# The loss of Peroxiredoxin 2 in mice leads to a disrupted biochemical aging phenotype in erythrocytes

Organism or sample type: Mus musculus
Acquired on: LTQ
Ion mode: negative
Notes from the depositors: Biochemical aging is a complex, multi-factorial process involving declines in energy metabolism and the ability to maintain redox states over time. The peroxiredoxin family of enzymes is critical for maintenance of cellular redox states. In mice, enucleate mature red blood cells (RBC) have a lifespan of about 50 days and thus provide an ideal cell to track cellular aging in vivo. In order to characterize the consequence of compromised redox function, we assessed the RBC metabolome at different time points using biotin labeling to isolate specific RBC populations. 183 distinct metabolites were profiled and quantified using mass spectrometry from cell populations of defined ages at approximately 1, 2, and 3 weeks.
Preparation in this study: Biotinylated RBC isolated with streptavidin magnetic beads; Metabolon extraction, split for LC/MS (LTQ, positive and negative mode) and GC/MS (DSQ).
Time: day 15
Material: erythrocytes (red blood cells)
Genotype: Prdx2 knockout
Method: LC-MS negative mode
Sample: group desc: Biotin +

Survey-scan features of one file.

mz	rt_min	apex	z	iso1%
273.0	4.55	3.0e3	-	-
577.9	4.55	2.8e3	-	-
395.5	4.55	2.1e3	-	-
402.6	4.55	2.0e3	-	-
688.4	4.55	1.9e3	-	-
450.2	4.55	1.8e3	-	-
338.1	4.55	1.6e3	-	-
379.2	4.55	1.5e3	-	-
463.7	4.55	1.4e3	-	-
429.0	4.55	1.4e3	-	-
537.1	4.55	1.3e3	-	-
392.7	4.56	2.4e3	-	-
441.9	4.56	2.2e3	-	-
346.1	4.56	2.0e3	-	-
524.5	4.56	1.9e3	-	-
453.6	4.56	1.7e3	-	-
536.5	4.56	1.7e3	-	-
522.6	4.56	1.6e3	-	-
507.9	4.56	1.5e3	-	-
705.1	4.57	2.3e3	-	-
414.9	4.57	2.2e3	-	-
518.3	4.57	1.7e3	-	-
612.5	4.57	1.6e3	-	-
382.9	4.57	1.6e3	-	-
397.0	4.57	1.4e3	-	-
351.2	4.57	1.3e3	-	-
242.4	4.58	5.4e3	-	-
420.3	4.58	2.4e3	-	-
351.4	4.58	2.1e3	-	-
362.4	4.58	1.7e3	-	-
336.8	4.58	1.4e3	-	-
632.2	4.58	4.6e3	1	34
442.3	4.58	2.1e3	-	-
462.6	4.58	2.1e3	-	-
529.4	4.58	1.8e3	-	-
387.5	4.58	1.6e3	-	-
426.8	4.58	1.6e3	-	-
400.0	4.58	1.6e3	-	-
617.1	4.58	1.5e3	-	-
499.9	4.58	1.3e3	-	-
370.6	4.59	2.9e3	-	-
673.3	4.59	2.1e3	-	-
344.6	4.59	2.0e3	-	-
247.1	4.59	2.0e3	-	-
350.2	4.59	1.8e3	-	-
471.5	4.59	1.7e3	-	-
540.4	4.59	1.6e3	-	-
385.0	4.60	2.3e3	-	-
477.1	4.60	1.4e3	-	-
704.3	4.60	1.4e3	-	-
321.3	4.60	3.7e3	-	-
262.2	4.60	3.1e3	-	-
478.7	4.60	2.5e3	-	-
322.3	4.60	2.0e3	-	-
315.7	4.60	1.9e3	-	-
342.1	4.60	1.9e3	-	-
357.7	4.60	1.9e3	-	-
336.0	4.60	1.3e3	-	-
517.7	4.61	2.3e3	-	-
492.9	4.61	2.2e3	-	-
453.2	4.61	1.9e3	-	-
631.5	4.61	1.7e3	-	-
304.3	4.61	1.5e3	-	-
483.9	4.61	1.5e3	-	-
455.5	4.61	1.4e3	-	-
633.5	4.61	1.4e3	-	-
641.5	4.61	1.3e3	-	-
340.3	4.62	2.9e3	-	-
452.1	4.62	2.3e3	-	-
348.6	4.62	2.0e3	-	-
345.2	4.62	1.8e3	-	-
558.1	4.62	1.8e3	-	-
469.8	4.62	1.6e3	-	-
495.4	4.62	1.4e3	-	-
408.8	4.62	1.4e3	-	-
858.9	4.62	1.4e3	-	-
424.5	4.62	1.4e3	-	-
325.3	4.63	2.5e3	-	-
507.1	4.63	2.3e3	-	-
488.7	4.63	1.8e3	-	-
398.0	4.63	1.4e3	-	-
425.4	4.63	1.4e3	-	-
330.6	4.63	5.4e3	-	-
338.5	4.63	3.4e3	-	-
545.6	4.63	2.0e3	-	-
670.4	4.63	1.9e3	-	-
730.4	4.63	1.9e3	-	-
460.1	4.63	1.9e3	-	-
350.6	4.63	1.7e3	-	-
564.9	4.63	1.7e3	-	-
445.6	4.63	1.6e3	-	-
376.8	4.64	5.7e3	-	-
474.8	4.64	2.4e3	-	-
378.2	4.64	2.2e3	-	-
559.1	4.64	2.1e3	-	-
427.7	4.64	2.1e3	-	-
586.3	4.64	1.9e3	-	-
420.9	4.64	1.9e3	-	-
310.3	4.64	1.8e3	-	-
587.3	4.64	1.8e3	-	-
